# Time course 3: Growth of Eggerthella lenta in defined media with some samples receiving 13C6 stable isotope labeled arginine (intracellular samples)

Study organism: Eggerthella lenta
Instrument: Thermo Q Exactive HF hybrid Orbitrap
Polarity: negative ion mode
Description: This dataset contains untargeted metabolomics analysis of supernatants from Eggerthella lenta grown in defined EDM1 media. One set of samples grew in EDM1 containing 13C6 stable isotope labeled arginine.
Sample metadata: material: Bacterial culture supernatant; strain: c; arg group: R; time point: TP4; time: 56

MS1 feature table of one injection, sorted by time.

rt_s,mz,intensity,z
70,240.8556,4.7e4,-
70,185.0932,2.5e4,-
70,272.8723,2.4e4,-
70,417.8549,1.8e4,-
70,369.2397,1.8e4,-
70,368.8581,1.8e4,-
70,299.8662,1.8e4,-
70,150.9345,1.2e4,-
70,275.9062,1.0e5,-
70,238.8584,8.9e4,-
70,290.9009,5.9e4,-
70,318.8716,5.2e4,-
70,91.0200,5.1e4,-
70,68.9936,4.0e4,-
70,96.0092,3.0e4,-
70,263.8821,2.7e4,-
70,434.8448,2.2e4,-
70,103.9765,2.0e4,-
70,126.0309,1.9e4,-
71,316.9094,5.2e4,-
71,164.8361,1.9e4,-
72,159.8695,6.1e4,-
72,282.8413,4.4e4,-
72,219.8456,3.7e4,-
72,91.0069,3.1e4,-
72,110.9758,3.1e4,-
72,284.8384,3.0e4,-
72,379.8659,2.0e4,-
72,246.8643,1.9e4,-
72,124.8912,1.9e4,-
72,390.2502,1.9e4,-
72,267.8481,1.6e4,-
72,92.9200,1.5e4,-
73,240.9024,1.1e5,-
73,85.9997,9.7e4,-
73,122.8941,5.7e4,-
73,186.8978,5.3e4,-
73,185.8658,3.8e4,-
73,190.9179,3.7e4,-
73,182.8967,3.4e4,-
